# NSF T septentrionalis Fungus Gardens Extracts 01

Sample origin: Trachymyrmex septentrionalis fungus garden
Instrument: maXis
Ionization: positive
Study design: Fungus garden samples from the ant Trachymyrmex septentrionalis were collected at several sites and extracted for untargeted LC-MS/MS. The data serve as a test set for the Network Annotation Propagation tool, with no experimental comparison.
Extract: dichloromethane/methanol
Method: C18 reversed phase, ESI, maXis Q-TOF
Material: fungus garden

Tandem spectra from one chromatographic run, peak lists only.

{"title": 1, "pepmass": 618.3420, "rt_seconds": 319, "msms": [[184.077, 5], [210.091, 15], [212.105, 6], [226.122, 4], [268.132, 6], [404.257, 4], [409.170, 5], [476.237, 5], [476.263, 5], [490.259, 9], [506.264, 4], [542.292, 9], [543.314, 4], [560.299, 100], [561.307, 30], [562.318, 5], [568.393, 4], [586.394, 8]]}

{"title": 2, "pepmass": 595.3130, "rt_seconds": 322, "msms": [[204.101, 43], [219.148, 49], [222.109, 33], [232.106, 12], [247.140, 41], [303.177, 13], [321.181, 58], [322.177, 14], [349.172, 33], [351.169, 100], [352.173, 14], [369.181, 23], [379.166, 54], [380.170, 35], [409.174, 11], [424.734, 11], [478.231, 22], [479.236, 12]]}

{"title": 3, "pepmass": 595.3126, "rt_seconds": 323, "msms": [[204.103, 58], [205.084, 12], [219.147, 44], [222.112, 47], [223.111, 14], [232.096, 14], [247.142, 54], [303.170, 24], [321.182, 50], [322.180, 20], [349.173, 21], [350.175, 14], [351.168, 95], [352.183, 14], [369.179, 13], [379.164, 100], [380.168, 36], [478.233, 18]]}

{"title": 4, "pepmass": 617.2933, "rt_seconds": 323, "msms": [[184.075, 12], [220.041, 7], [240.231, 5], [315.038, 5], [326.248, 6], [360.144, 7], [401.074, 5], [409.279, 6], [424.160, 6], [440.880, 6], [443.145, 6], [453.241, 6], [462.349, 6], [463.745, 5], [476.259, 10], [508.332, 8], [559.278, 6], [617.297, 100]]}

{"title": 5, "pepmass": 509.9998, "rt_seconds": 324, "msms": [[220.035, 14], [247.145, 15], [322.101, 14], [349.017, 13], [386.030, 14], [395.484, 20], [404.487, 16], [417.212, 20], [418.218, 21], [431.193, 100], [432.197, 43], [433.945, 17], [434.208, 18], [435.137, 15], [478.228, 34], [496.361, 19], [498.494, 20], [508.245, 55]]}

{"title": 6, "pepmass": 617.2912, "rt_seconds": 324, "msms": [[188.074, 12], [210.098, 13], [259.200, 11], [266.115, 13], [295.358, 11], [306.113, 12], [335.650, 13], [391.217, 13], [404.230, 12], [485.220, 12], [508.314, 21], [510.308, 12], [558.246, 27], [560.149, 11], [587.280, 11], [588.282, 13], [598.353, 19], [617.294, 100]]}

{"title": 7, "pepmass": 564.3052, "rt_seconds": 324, "msms": [[184.067, 4], [192.100, 4], [216.176, 4], [244.175, 3], [245.148, 5], [265.159, 3], [326.139, 3], [339.171, 5], [353.189, 4], [377.151, 3], [447.269, 3], [459.204, 3], [476.253, 51], [477.253, 12], [501.239, 4], [507.234, 4], [561.259, 3], [564.306, 100]]}

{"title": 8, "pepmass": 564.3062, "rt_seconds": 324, "msms": [[192.099, 4], [200.129, 3], [232.113, 3], [247.142, 4], [331.195, 3], [339.178, 4], [358.747, 4], [360.138, 3], [367.162, 8], [473.203, 4], [476.254, 51], [477.258, 13], [478.255, 6], [505.266, 4], [558.248, 3], [561.250, 3], [562.248, 3], [564.306, 100]]}

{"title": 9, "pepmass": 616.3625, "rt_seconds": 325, "msms": [[326.174, 8], [434.247, 5], [448.744, 4], [452.255, 14], [494.263, 5], [510.304, 28], [511.306, 19], [522.299, 11], [528.314, 24], [529.316, 13], [541.310, 6], [562.334, 6], [580.340, 31], [581.343, 19], [598.350, 100], [599.355, 32], [600.355, 9], [616.362, 83]]}

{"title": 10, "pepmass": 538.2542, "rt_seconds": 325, "msms": [[176.110, 19], [184.072, 39], [206.118, 14], [230.090, 12], [236.147, 19], [419.197, 42], [420.207, 14], [433.206, 13], [447.194, 15], [450.201, 13], [450.242, 65], [451.239, 20], [478.244, 27], [479.232, 18], [481.202, 19], [506.230, 100], [506.356, 15], [507.232, 31]]}

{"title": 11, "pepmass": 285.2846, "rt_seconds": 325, "msms": [[183.017, 5], [205.056, 6], [229.069, 6], [240.230, 100], [241.235, 20], [242.236, 4], [254.251, 10], [255.254, 13], [258.024, 7], [259.088, 3], [259.111, 5], [265.258, 9]]}

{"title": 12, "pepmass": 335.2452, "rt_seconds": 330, "msms": [[181.158, 5], [238.219, 30], [239.222, 7], [241.232, 3], [251.164, 3], [254.193, 3], [257.111, 3], [263.089, 5], [274.193, 100], [274.904, 3], [275.117, 4], [275.199, 7], [276.129, 3], [276.187, 22], [276.214, 7], [297.150, 4], [315.092, 3], [317.173, 4]]}

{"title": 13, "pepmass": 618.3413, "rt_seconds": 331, "msms": [[200.114, 12], [270.112, 10], [276.154, 10], [328.152, 24], [330.141, 9], [341.021, 10], [417.211, 10], [431.208, 11], [436.232, 11], [476.250, 16], [477.256, 10], [512.280, 27], [513.291, 16], [530.289, 20], [531.298, 20], [582.317, 12], [600.335, 21], [618.336, 100]]}

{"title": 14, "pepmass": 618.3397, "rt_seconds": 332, "msms": [[229.178, 20], [256.174, 17], [271.132, 24], [307.195, 18], [429.735, 17], [431.198, 17], [454.227, 17], [481.655, 19], [485.046, 18], [512.282, 34], [524.271, 16], [557.198, 20], [582.306, 21], [591.332, 17], [592.325, 23], [601.328, 28], [616.335, 20], [618.342, 100]]}

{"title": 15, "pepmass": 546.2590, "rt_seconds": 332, "msms": [[201.129, 3], [236.157, 3], [239.156, 3], [353.191, 3], [404.263, 3], [405.886, 3], [413.253, 7], [462.236, 28], [463.245, 8], [464.238, 3], [465.283, 3], [476.250, 3], [483.305, 3], [488.295, 5], [493.281, 3], [529.303, 8], [544.250, 5], [546.258, 100]]}

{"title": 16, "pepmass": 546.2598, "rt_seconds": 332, "msms": [[236.148, 4], [253.164, 5], [406.154, 4], [413.257, 29], [414.255, 4], [417.213, 4], [459.270, 7], [462.239, 40], [463.247, 9], [470.275, 4], [483.296, 15], [484.297, 5], [493.278, 4], [502.334, 4], [529.307, 16], [544.237, 6], [544.561, 4], [546.259, 100]]}

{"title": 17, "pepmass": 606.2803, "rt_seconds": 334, "msms": [[201.132, 12], [220.959, 11], [314.899, 13], [365.047, 12], [396.183, 11], [440.206, 11], [468.265, 11], [476.251, 45], [477.262, 15], [503.248, 16], [504.249, 11], [545.267, 14], [561.246, 11], [562.287, 16], [574.257, 22], [604.270, 11], [604.326, 21], [606.279, 100]]}

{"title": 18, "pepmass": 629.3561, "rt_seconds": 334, "msms": [[347.193, 9], [396.202, 9], [403.714, 10], [437.252, 13], [460.160, 9], [465.084, 8], [495.297, 23], [496.284, 8], [505.417, 8], [523.302, 14], [541.300, 16], [553.307, 14], [562.328, 9], [565.343, 33], [611.347, 54], [612.355, 19], [613.355, 20], [629.357, 100]]}

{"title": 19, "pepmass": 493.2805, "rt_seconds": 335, "msms": [[173.070, 13], [175.123, 18], [184.070, 20], [199.140, 27], [219.155, 100], [226.130, 13], [226.172, 18], [240.098, 13], [246.133, 12], [247.159, 18], [252.209, 16], [254.197, 12], [295.142, 24], [297.143, 14], [335.065, 15], [400.907, 12], [455.228, 15], [462.250, 12]]}

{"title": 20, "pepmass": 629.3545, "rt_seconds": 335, "msms": [[299.126, 8], [347.153, 9], [421.214, 7], [466.259, 7], [495.295, 30], [496.293, 10], [496.327, 11], [541.312, 14], [553.331, 8], [565.344, 35], [566.353, 8], [571.315, 14], [572.323, 8], [593.332, 8], [611.349, 72], [612.347, 40], [613.354, 10], [629.358, 100]]}

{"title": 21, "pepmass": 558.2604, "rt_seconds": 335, "msms": [[184.068, 4], [236.148, 6], [237.153, 4], [241.103, 4], [261.144, 4], [405.107, 4], [414.185, 4], [417.220, 51], [418.218, 25], [473.241, 4], [492.251, 4], [499.226, 16], [500.230, 10], [501.235, 15], [502.245, 6], [505.341, 8], [521.002, 4], [558.257, 100]]}

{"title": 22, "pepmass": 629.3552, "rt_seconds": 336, "msms": [[207.097, 6], [437.261, 7], [495.299, 27], [496.305, 15], [523.299, 8], [524.304, 4], [541.307, 15], [553.304, 7], [554.307, 6], [565.342, 24], [566.342, 10], [567.246, 3], [583.354, 4], [593.330, 6], [611.345, 61], [612.351, 34], [613.353, 7], [629.359, 100]]}

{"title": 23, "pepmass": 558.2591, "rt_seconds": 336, "msms": [[174.130, 7], [184.076, 6], [225.113, 4], [231.158, 4], [236.151, 6], [327.178, 4], [333.145, 4], [417.219, 28], [418.217, 15], [431.215, 4], [458.749, 4], [499.231, 10], [500.225, 5], [501.238, 9], [502.235, 9], [503.203, 6], [554.292, 5], [558.259, 100]]}

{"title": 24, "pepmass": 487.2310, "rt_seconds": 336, "msms": [[184.083, 17], [198.090, 15], [248.836, 14], [250.059, 14], [288.102, 22], [318.191, 28], [321.168, 15], [325.198, 20], [351.108, 18], [356.188, 14], [358.181, 22], [384.790, 15], [399.187, 14], [425.207, 14], [431.195, 14], [438.297, 15], [485.205, 16], [487.230, 100]]}

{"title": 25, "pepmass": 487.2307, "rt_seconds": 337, "msms": [[201.156, 12], [214.084, 11], [240.075, 16], [274.145, 15], [288.194, 11], [302.148, 11], [307.146, 13], [318.185, 12], [321.099, 15], [347.188, 13], [357.700, 17], [364.971, 12], [365.243, 11], [422.206, 12], [452.143, 17], [484.346, 15], [485.271, 16], [487.235, 100]]}

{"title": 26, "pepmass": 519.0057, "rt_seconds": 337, "msms": [[184.068, 16], [185.167, 15], [188.108, 25], [236.151, 19], [239.103, 16], [249.168, 20], [306.979, 17], [355.053, 17], [368.963, 16], [395.987, 23], [419.215, 17], [431.194, 100], [438.673, 17], [442.223, 18], [460.987, 16], [488.766, 16], [497.250, 21], [501.239, 39]]}

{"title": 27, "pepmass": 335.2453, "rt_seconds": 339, "msms": [[177.092, 10], [187.109, 6], [198.889, 6], [210.184, 8], [229.176, 6], [239.096, 7], [239.227, 6], [240.235, 16], [266.249, 13], [274.191, 100], [275.198, 19], [276.185, 20], [277.189, 10], [280.133, 9], [289.061, 8], [294.158, 8], [295.184, 8], [317.202, 7]]}

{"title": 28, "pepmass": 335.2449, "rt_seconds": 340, "msms": [[210.186, 4], [212.231, 3], [215.097, 4], [227.137, 4], [235.100, 4], [238.219, 3], [250.036, 3], [251.102, 3], [266.246, 15], [267.254, 4], [274.193, 100], [274.230, 9], [275.199, 9], [276.185, 19], [283.177, 4], [293.075, 4], [310.887, 3], [321.046, 3]]}

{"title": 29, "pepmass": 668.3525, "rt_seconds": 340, "msms": [[244.095, 6], [277.156, 6], [292.228, 7], [313.181, 6], [361.191, 6], [391.689, 6], [422.229, 6], [476.252, 10], [522.243, 6], [537.306, 6], [564.168, 6], [573.717, 8], [583.306, 6], [610.309, 29], [611.315, 9], [638.315, 8], [666.363, 11], [668.353, 100]]}

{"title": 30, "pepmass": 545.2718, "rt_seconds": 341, "msms": [[198.131, 16], [201.129, 20], [213.162, 15], [235.111, 17], [272.696, 15], [279.949, 17], [304.967, 18], [367.051, 17], [407.089, 18], [408.306, 15], [417.184, 16], [439.095, 16], [475.173, 23], [476.175, 22], [499.298, 15], [513.214, 15], [542.265, 29], [545.274, 100]]}

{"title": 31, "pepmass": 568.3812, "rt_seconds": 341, "msms": [[220.043, 3], [236.148, 85], [237.156, 8], [331.200, 18], [332.200, 6], [354.191, 7], [393.200, 3], [399.246, 3], [416.889, 4], [440.148, 3], [450.744, 3], [475.222, 4], [476.228, 6], [486.322, 9], [504.333, 100], [505.335, 45], [506.339, 17], [536.363, 4]]}

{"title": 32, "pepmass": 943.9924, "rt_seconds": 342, "msms": [[184.070, 12], [386.768, 12], [411.669, 19], [416.136, 11], [523.259, 12], [530.521, 12], [560.274, 21], [565.308, 19], [612.238, 16], [624.303, 13], [625.593, 16], [656.398, 13], [668.355, 12], [772.960, 16], [790.010, 14], [791.382, 12], [902.028, 12], [943.993, 100]]}

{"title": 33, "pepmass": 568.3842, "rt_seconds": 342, "msms": [[200.129, 3], [218.134, 2], [236.149, 59], [237.150, 6], [241.198, 3], [269.188, 2], [331.200, 15], [332.200, 3], [354.198, 3], [412.266, 2], [413.271, 3], [417.270, 2], [442.337, 2], [486.322, 6], [487.323, 3], [504.331, 100], [505.334, 32], [506.338, 7]]}

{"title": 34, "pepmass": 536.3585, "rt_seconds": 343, "msms": [[184.071, 25], [230.147, 24], [236.152, 100], [238.151, 26], [299.060, 29], [331.201, 25], [356.177, 32], [409.166, 42], [416.202, 23], [433.701, 19], [437.166, 20], [447.271, 32], [459.222, 21], [476.242, 23], [477.234, 24], [493.310, 28], [504.332, 91], [530.659, 23]]}

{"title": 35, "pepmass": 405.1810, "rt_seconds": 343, "msms": [[174.095, 4], [175.016, 30], [175.100, 4], [227.045, 6], [231.079, 19], [232.079, 7], [243.069, 4], [269.048, 4], [275.065, 27], [275.105, 4], [300.140, 4], [322.133, 4], [323.105, 4], [331.131, 100], [332.132, 15], [333.138, 4], [387.193, 6], [405.184, 97]]}

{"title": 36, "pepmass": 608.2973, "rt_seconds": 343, "msms": [[205.049, 8], [243.149, 9], [247.161, 8], [306.170, 9], [332.144, 8], [384.279, 8], [408.236, 7], [409.178, 24], [411.177, 14], [453.176, 8], [476.250, 100], [477.263, 13], [478.223, 9], [503.214, 7], [512.325, 7], [523.014, 9], [606.279, 10], [608.295, 72]]}

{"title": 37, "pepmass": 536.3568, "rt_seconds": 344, "msms": [[174.112, 28], [218.148, 53], [236.152, 100], [242.171, 33], [244.092, 28], [268.107, 36], [269.021, 30], [317.161, 30], [324.112, 27], [332.941, 34], [400.681, 30], [405.211, 30], [447.272, 54], [448.274, 30], [475.136, 36], [504.323, 62], [505.338, 37], [518.705, 35]]}

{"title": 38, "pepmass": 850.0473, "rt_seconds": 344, "msms": [[269.186, 3], [383.251, 4], [409.171, 13], [410.178, 3], [410.298, 3], [445.166, 4], [463.226, 3], [528.264, 3], [529.216, 3], [534.969, 3], [542.229, 5], [551.166, 3], [711.737, 3], [808.002, 100], [809.009, 16], [809.995, 4], [811.323, 4], [815.346, 3]]}

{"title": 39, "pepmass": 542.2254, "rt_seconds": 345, "msms": [[184.072, 3], [236.147, 4], [245.093, 3], [256.921, 3], [277.052, 3], [277.187, 3], [330.185, 2], [409.155, 3], [410.160, 2], [453.177, 17], [454.173, 3], [460.266, 3], [460.299, 3], [461.265, 9], [471.194, 3], [473.248, 2], [540.348, 3], [542.226, 100]]}

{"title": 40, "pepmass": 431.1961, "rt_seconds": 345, "msms": [[172.073, 10], [173.083, 10], [186.094, 16], [188.068, 14], [188.107, 100], [189.071, 5], [189.109, 27], [200.107, 36], [201.113, 14], [202.089, 6], [202.122, 7], [230.080, 17], [272.130, 16], [388.140, 8], [389.128, 6], [403.208, 5], [413.191, 11], [431.194, 54]]}

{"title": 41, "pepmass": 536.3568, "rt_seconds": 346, "msms": [[184.068, 6], [218.148, 7], [219.096, 6], [219.146, 13], [236.150, 100], [237.151, 10], [241.191, 5], [312.903, 5], [331.201, 19], [354.187, 13], [369.185, 7], [433.222, 7], [486.328, 13], [492.257, 9], [504.335, 65], [505.336, 20], [506.351, 10], [508.280, 11]]}

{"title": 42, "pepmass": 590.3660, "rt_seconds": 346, "msms": [[209.090, 14], [242.119, 28], [243.115, 21], [250.117, 23], [266.115, 100], [267.119, 19], [294.105, 43], [295.111, 20], [353.186, 17], [476.249, 16], [503.300, 98], [504.306, 47], [505.304, 18], [513.236, 13], [558.254, 22], [560.718, 24], [572.285, 22], [590.375, 18]]}

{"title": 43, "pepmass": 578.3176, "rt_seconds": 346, "msms": [[303.110, 19], [333.137, 8], [367.683, 7], [425.077, 6], [431.178, 7], [455.103, 7], [476.251, 60], [477.254, 16], [478.251, 7], [481.744, 7], [485.198, 6], [511.167, 25], [516.250, 21], [532.308, 7], [538.798, 9], [548.556, 6], [576.311, 22], [578.322, 100]]}

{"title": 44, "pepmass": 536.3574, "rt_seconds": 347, "msms": [[199.143, 7], [219.147, 42], [220.153, 5], [236.149, 100], [237.151, 7], [247.147, 14], [292.142, 4], [321.125, 4], [331.200, 10], [338.145, 9], [354.189, 7], [433.210, 5], [437.220, 11], [442.333, 5], [486.320, 10], [504.333, 46], [505.333, 19], [506.333, 7]]}

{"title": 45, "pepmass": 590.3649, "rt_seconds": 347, "msms": [[240.083, 13], [250.118, 27], [266.112, 68], [267.109, 14], [279.171, 13], [294.108, 44], [353.184, 22], [358.154, 11], [423.222, 14], [476.256, 16], [487.300, 31], [503.300, 44], [504.309, 25], [530.241, 17], [558.263, 100], [559.261, 38], [572.279, 12], [574.279, 12]]}

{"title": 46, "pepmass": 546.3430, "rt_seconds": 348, "msms": [[184.073, 24], [185.139, 17], [187.147, 20], [199.147, 28], [235.169, 25], [236.150, 16], [245.228, 46], [255.214, 50], [273.222, 98], [274.222, 19], [304.203, 17], [372.270, 16], [390.280, 100], [391.280, 32], [408.289, 47], [409.289, 21], [410.298, 16], [514.372, 40]]}

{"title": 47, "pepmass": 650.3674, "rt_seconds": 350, "msms": [[212.109, 4], [226.121, 7], [233.137, 4], [268.131, 4], [269.193, 4], [286.140, 4], [287.143, 4], [300.159, 100], [301.163, 19], [426.247, 10], [437.195, 6], [472.249, 10], [516.313, 4], [542.288, 6], [560.302, 42], [561.305, 16], [562.316, 7], [586.350, 4]]}

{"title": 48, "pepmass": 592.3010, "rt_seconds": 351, "msms": [[222.123, 1], [266.112, 10], [294.112, 3], [311.125, 4], [353.182, 2], [369.202, 2], [391.293, 1], [444.068, 1], [480.282, 2], [503.297, 4], [515.247, 2], [517.258, 1], [533.265, 4], [534.265, 3], [559.255, 1], [564.308, 3], [589.365, 1], [592.301, 100]]}

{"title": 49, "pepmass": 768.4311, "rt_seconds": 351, "msms": [[230.191, 12], [256.169, 100], [257.173, 15], [269.188, 5], [272.207, 5], [298.177, 7], [400.216, 6], [454.312, 5], [472.325, 7], [524.348, 6], [525.353, 5], [542.354, 15], [543.363, 7], [570.356, 6], [584.377, 6], [588.373, 6], [649.401, 6], [732.414, 6]]}

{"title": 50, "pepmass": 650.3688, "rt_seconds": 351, "msms": [[183.115, 12], [201.130, 11], [210.091, 21], [226.119, 12], [286.142, 100], [287.147, 15], [300.160, 68], [301.162, 25], [426.243, 30], [454.239, 11], [472.254, 11], [486.264, 18], [543.291, 12], [556.305, 19], [560.303, 49], [561.301, 17], [574.312, 80], [575.340, 23]]}

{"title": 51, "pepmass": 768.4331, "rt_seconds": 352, "msms": [[200.116, 6], [202.117, 8], [256.168, 100], [257.173, 22], [258.177, 6], [272.202, 5], [274.173, 5], [472.320, 14], [524.338, 5], [542.355, 11], [570.357, 6], [588.378, 5], [630.388, 5], [645.381, 6], [650.457, 6], [684.393, 5], [714.395, 8], [732.405, 6]]}

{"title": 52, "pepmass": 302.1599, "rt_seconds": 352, "msms": [[189.073, 14], [191.152, 15], [200.073, 16], [239.181, 16], [240.232, 100], [241.234, 25], [266.267, 18], [286.176, 10], [300.260, 6]]}

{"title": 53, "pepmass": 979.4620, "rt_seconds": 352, "msms": [[409.159, 11], [415.195, 5], [417.218, 100], [418.220, 22], [419.224, 12], [463.192, 6], [501.172, 6], [506.237, 8], [516.306, 5], [715.174, 5], [748.204, 4], [899.401, 9], [904.479, 6], [922.008, 14], [923.422, 7], [949.451, 4], [977.427, 9], [979.458, 56]]}

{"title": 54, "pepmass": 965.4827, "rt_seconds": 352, "msms": [[184.069, 2], [348.068, 2], [370.216, 2], [439.363, 3], [486.170, 2], [514.599, 2], [536.172, 2], [602.080, 2], [657.259, 3], [712.764, 2], [734.352, 2], [922.023, 2], [937.487, 6], [938.491, 3], [939.495, 2], [962.494, 2], [963.447, 4], [965.480, 100]]}

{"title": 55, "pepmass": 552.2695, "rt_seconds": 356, "msms": [[173.084, 5], [186.091, 4], [188.107, 100], [189.111, 15], [190.108, 3], [240.105, 4], [244.094, 5], [308.126, 3], [322.141, 13], [323.145, 4], [347.137, 4], [431.195, 57], [432.201, 27], [433.204, 5], [463.222, 29], [464.229, 15], [491.245, 4], [522.295, 7]]}

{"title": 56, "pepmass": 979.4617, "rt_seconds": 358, "msms": [[417.207, 5], [555.197, 3], [586.097, 3], [593.224, 3], [646.258, 3], [684.394, 3], [694.973, 4], [704.370, 3], [752.923, 3], [756.275, 3], [847.048, 4], [854.494, 3], [860.251, 3], [901.095, 3], [922.021, 6], [963.453, 4], [977.454, 9], [979.463, 100]]}

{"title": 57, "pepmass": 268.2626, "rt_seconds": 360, "msms": [[191.141, 68], [193.191, 49], [194.855, 51], [212.107, 100], [212.158, 46], [219.214, 49], [227.106, 78], [231.120, 59], [240.239, 24]]}

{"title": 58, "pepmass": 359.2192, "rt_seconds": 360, "msms": [[184.075, 10], [186.014, 4], [190.855, 6], [198.048, 3], [210.947, 4], [231.175, 5], [241.091, 4], [260.963, 6], [276.280, 4], [285.056, 4], [304.887, 4], [309.134, 5], [313.219, 4], [321.202, 4], [336.209, 4], [337.198, 4], [357.073, 4], [359.220, 100]]}

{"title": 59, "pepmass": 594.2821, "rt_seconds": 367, "msms": [[175.039, 6], [244.096, 6], [353.188, 5], [476.257, 58], [477.259, 17], [489.183, 5], [500.237, 5], [517.226, 7], [525.216, 5], [531.230, 13], [535.240, 18], [536.248, 5], [560.265, 5], [566.295, 11], [576.281, 5], [591.319, 6], [592.338, 100], [594.281, 25]]}

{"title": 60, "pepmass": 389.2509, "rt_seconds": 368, "msms": [[184.075, 32], [185.071, 23], [203.108, 20], [215.123, 11], [222.082, 16], [226.149, 16], [275.069, 11], [288.105, 11], [289.230, 15], [292.227, 8], [295.125, 12], [303.244, 11], [309.021, 11], [355.161, 24], [373.220, 8], [374.163, 9], [387.226, 12], [389.252, 100]]}
